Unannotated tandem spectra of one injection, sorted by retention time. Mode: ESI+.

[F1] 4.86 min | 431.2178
133.0660 100; 297.1279 91; 297.1528 33; 183.0317 28; 424.1952 22; 390.9082 22; 312.2886 22; 249.1191 21; 279.1169 20; 281.1400 19

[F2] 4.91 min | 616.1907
498.1491 100; 557.1646 85; 558.1766 37; 532.3799 20; 500.1544 18; 614.1677 18; 481.9629 17; 219.0930 16; 555.1555 14; 557.2210 14

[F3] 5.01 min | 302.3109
290.1893 100; 222.2318 75; 273.1736 72; 260.9114 71; 282.9009 66; 279.9051 57; 280.9118 53; 261.8664 53; 285.2997 48; 218.1293 47

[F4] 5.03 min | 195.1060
167.0691 100; 95.0835 24; 175.9600 21; 83.9234 20; 154.9665 19; 138.0680 19; 176.9580 19; 149.0645 16

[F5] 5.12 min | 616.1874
614.1640 100; 498.1511 89; 557.1628 75; 558.1706 40; 483.1314 30; 572.1558 27; 513.1435 22; 485.1411 22; 526.1693 18; 587.1795 15

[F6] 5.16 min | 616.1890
614.1636 100; 557.1649 98; 498.1487 71; 526.1373 46; 573.1558 38; 572.1376 34; 497.1350 26; 558.1519 25; 527.1542 21; 517.7491 20

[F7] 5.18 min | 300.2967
282.2807 100; 283.2832 17; 252.2757 13; 235.8900 12; 300.2990 11; 143.0993 9; 280.2465 9; 280.9014 8; 133.0993 7; 204.1052 7

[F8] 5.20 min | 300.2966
282.2798 100; 283.2856 19; 264.2740 12; 211.2049 8; 252.2366 8; 271.1284 6; 149.1326 6; 254.3169 6; 252.2652 5; 297.9633 4

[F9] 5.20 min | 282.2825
282.2822 100; 231.8937 16; 238.8880 13; 264.2707 3

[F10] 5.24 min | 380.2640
264.2667 100; 265.2776 27; 181.8976 20; 81.0702 16; 171.9724 16; 235.8962 15; 262.2481 15; 266.2737 13; 145.0453 12; 247.2620 12

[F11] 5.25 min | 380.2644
264.2658 100; 252.9428 22; 125.1308 21; 265.2704 18; 262.2568 18; 357.0710 17; 98.9831 16; 255.1360 16; 336.9180 13; 184.9847 10

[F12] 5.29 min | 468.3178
184.0738 100; 468.3119 92; 385.9628 8; 193.0609 7; 98.9860 7; 310.0290 6; 325.2954 6; 440.3129 5; 453.1097 5; 177.0912 5

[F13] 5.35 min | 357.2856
321.2605 100; 163.1509 98; 177.1682 95; 235.1467 74; 322.2694 63; 254.1213 61; 229.1957 58; 258.1848 56; 329.8206 56; 203.1761 55

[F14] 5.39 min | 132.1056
132.1041 100; 86.0961 94; 113.9667 36

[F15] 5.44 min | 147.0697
129.0564 100; 101.0630 55; 103.0610 17; 111.0454 16; 112.0462 16; 97.9556 14; 107.9520 13; 147.0689 12; 129.9517 12; 114.0954 5

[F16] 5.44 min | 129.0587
111.0439 100; 129.0574 18; 119.0154 7

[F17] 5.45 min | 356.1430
351.1324 100; 353.1320 34; 203.0559 29; 341.2230 26; 185.0455 25; 331.1273 24; 220.9980 22; 126.9487 21; 179.9771 20; 156.9954 17

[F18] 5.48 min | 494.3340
184.0748 100

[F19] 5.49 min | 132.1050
132.1025 100; 86.0905 56; 115.9663 48; 112.0182 40; 111.0200 33

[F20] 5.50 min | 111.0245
97.0144 100; 100.0113 92; 79.9993 76; 100.0367 31

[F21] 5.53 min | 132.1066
132.1032 100; 112.0192 20; 109.0255 18; 89.0626 18; 111.0201 18; 113.9689 16; 114.9632 16; 86.0933 15; 118.9715 15; 86.1043 14

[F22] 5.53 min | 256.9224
233.9018 100; 233.9388 51; 210.8883 30; 228.8940 28; 202.8752 28; 251.9091 26; 235.9019 24; 189.8751 20; 215.8903 19; 115.9607 19

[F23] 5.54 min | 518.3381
185.0739 100; 184.0779 94; 268.9460 87; 506.3745 82; 139.8889 78; 428.7771 78; 293.1320 76; 500.3174 76; 516.3070 72; 185.0183 69

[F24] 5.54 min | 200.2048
200.2033 100; 132.9615 20; 182.9661 14; 155.9562 14; 151.9820 11; 130.9477 5

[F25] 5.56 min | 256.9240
233.9019 100; 215.8940 62; 251.9118 56; 253.9034 30; 233.0883 28; 255.2814 21; 167.0685 17; 217.8863 17; 217.8683 17; 235.8865 16

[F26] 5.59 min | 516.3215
457.2371 100; 184.0715 75; 146.9817 63; 324.3931 46; 287.0067 44; 301.7959 43; 375.7077 42; 104.1043 41; 384.3044 39; 513.8000 38

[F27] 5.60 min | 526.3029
526.2972 100; 385.2785 66; 508.2841 36; 159.1220 27; 435.7066 26; 273.2188 25; 403.8405 23; 216.0663 20; 465.2270 20; 497.2092 18

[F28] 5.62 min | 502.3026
361.2787 100; 362.2760 80; 484.2828 80; 287.2320 64; 330.2844 36; 306.1097 35; 485.2961 34; 171.1039 34; 122.0795 33; 260.1364 33

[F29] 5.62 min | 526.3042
385.2770 100; 280.8358 37; 386.2682 35; 109.1045 34; 291.9861 33; 436.9911 33; 508.2792 29; 377.7249 28; 448.8189 28; 406.7353 28

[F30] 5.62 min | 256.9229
233.9032 100; 251.9122 50; 234.8961 27; 202.8721 25; 221.1115 25; 181.1773 24; 98.0716 23; 121.0990 22; 239.2429 20; 233.9344 17

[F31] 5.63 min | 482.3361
184.0737 100; 104.1109 50; 352.1007 26; 366.7953 21; 479.2860 15; 270.1086 14; 462.7922 14; 465.6941 14; 418.2474 5; 393.9527 5

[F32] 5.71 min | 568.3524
184.0755 100; 478.3324 21; 507.2477 21; 400.7427 20; 374.3780 19; 550.3279 19; 566.3359 17; 404.7446 13; 528.1378 12; 275.8275 11

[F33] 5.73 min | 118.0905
118.0873 100; 107.5172 6

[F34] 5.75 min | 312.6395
104.1085 100; 184.0764 67; 91.0541 62; 240.1008 53; 167.0000 30; 181.9729 28; 302.1089 26; 107.0562 25; 86.1006 24; 271.0948 24

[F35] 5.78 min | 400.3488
400.3433 100; 284.6855 17; 307.8833 16; 341.2634 16; 355.9881 15; 214.9598 14; 277.1247 13; 95.0916 11; 351.8343 11; 347.9933 9

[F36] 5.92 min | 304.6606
154.9393 100; 263.8987 83; 162.9415 72; 279.9206 60; 246.0341 59; 296.1528 59; 240.0974 57; 228.9768 55; 286.2299 50; 261.8956 48

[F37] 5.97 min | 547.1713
184.0743 100; 104.1094 23; 529.1483 16; 185.0811 11; 351.7152 9; 544.3564 8; 226.0596 8; 166.0621 7; 180.1908 7; 274.0910 7

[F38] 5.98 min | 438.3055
266.2802 100; 267.2775 47; 420.2989 31; 284.2914 26; 155.0158 23; 307.1928 20; 395.2537 19; 398.2636 18; 414.7654 17; 327.1719 16

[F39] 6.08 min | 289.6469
240.1000 100; 159.0140 37; 199.0281 34; 198.0655 27; 104.1078 23; 148.9641 23; 184.0542 23; 241.1394 22; 213.0400 22; 230.0868 21

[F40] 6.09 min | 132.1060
86.0971 100; 132.1021 82; 100.0144 30; 113.9575 28; 112.0275 24

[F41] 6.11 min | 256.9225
233.8998 100; 215.8859 53; 215.9452 40; 151.1150 37; 95.0871 33; 228.8987 32; 251.9176 20; 194.1395 19

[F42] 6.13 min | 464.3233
292.2938 100; 399.7577 47; 398.2869 45; 390.2833 43; 462.2723 40; 216.0977 38; 421.2744 38; 123.1157 38; 336.7767 37; 449.3203 36

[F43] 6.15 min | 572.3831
184.0744 100; 570.3511 6; 185.0803 6; 326.2134 5; 530.4139 4; 540.5120 4; 91.0521 4; 504.3291 4; 492.8778 3; 189.0025 3

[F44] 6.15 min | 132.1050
132.1024 100; 86.0984 22; 101.0165 21; 113.9658 17; 121.0667 4

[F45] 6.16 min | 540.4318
540.4268 100; 340.3226 83; 104.1092 62; 485.2624 61; 283.2703 50; 538.4250 39; 123.1215 34; 341.3308 26; 86.0990 20; 184.0685 19

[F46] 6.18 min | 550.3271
184.0733 100; 522.3603 62; 104.1099 36; 547.3527 28; 523.3530 26; 314.0249 25; 504.3441 25; 523.2464 18; 185.0750 18; 312.0106 16

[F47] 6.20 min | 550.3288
522.3597 100; 104.1078 77; 527.9940 63; 184.0763 48; 526.9834 43; 330.0229 43; 523.3701 38; 115.9648 37; 528.4940 35; 542.2348 31

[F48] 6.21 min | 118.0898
118.0877 100; 117.9608 13

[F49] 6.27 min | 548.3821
184.0730 100; 548.3760 18; 528.0030 15; 546.3174 13; 536.9985 13; 450.6584 13; 163.0074 12; 265.0937 12; 545.2893 12; 487.2740 10

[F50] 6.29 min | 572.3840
184.0710 100; 104.1073 45; 523.1790 28; 432.8231 27; 117.9550 26; 354.9627 26; 125.0025 24; 361.2766 24; 311.1383 22; 489.6563 21

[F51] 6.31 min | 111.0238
100.0389 100; 79.0204 92; 107.0148 76; 101.0143 74; 88.0011 73; 100.0091 62; 109.0395 50; 98.9619 48; 99.9247 46

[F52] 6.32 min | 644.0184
539.1876 100; 186.0764 84; 484.1588 83; 543.0688 80; 598.7280 74; 448.9764 60; 483.2578 57; 277.1476 55; 255.1134 54; 403.8818 54

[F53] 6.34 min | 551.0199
184.0735 100; 548.3685 86; 549.3736 37; 528.0311 20; 197.1249 18; 193.0898 17; 248.7872 17; 536.9739 17; 486.6855 17; 114.9589 16

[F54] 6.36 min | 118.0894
118.0858 100; 115.9690 28

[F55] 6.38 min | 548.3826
184.0745 100; 104.1085 22; 537.0002 9; 361.2716 9; 472.2001 7; 125.0004 7; 530.3575 6; 527.0065 6; 160.9803 6; 489.3730 5

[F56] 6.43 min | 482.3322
341.3071 100; 482.3261 74; 480.3414 47; 104.1110 22; 310.3107 19; 464.3163 16; 365.1384 13; 421.2786 13; 149.1426 13; 194.0175 12

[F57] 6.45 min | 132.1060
132.1052 100; 86.0978 54; 110.0165 32; 90.0430 19; 114.9555 18; 113.9627 12; 118.9701 9; 112.0146 4

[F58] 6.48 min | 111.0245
109.0212 100; 97.0335 93; 97.0119 54; 100.0158 49; 106.0198 47

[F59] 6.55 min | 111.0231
100.0159 100; 97.0118 58; 109.0224 40; 100.9579 22; 100.9962 20; 101.1074 8

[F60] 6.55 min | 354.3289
184.0738 100; 354.3307 54; 264.2715 42; 331.2979 22; 95.0207 21; 239.2419 20; 256.2790 19; 100.0717 15; 172.9603 14; 233.8979 14

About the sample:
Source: Homo sapiens
Instrument: maXis
Preparation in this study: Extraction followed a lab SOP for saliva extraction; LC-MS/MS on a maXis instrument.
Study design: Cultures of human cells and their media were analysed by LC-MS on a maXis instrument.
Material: cell culture
Method: maXis
Data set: Human cell cultures
Tags: cell cultures, media
Accession: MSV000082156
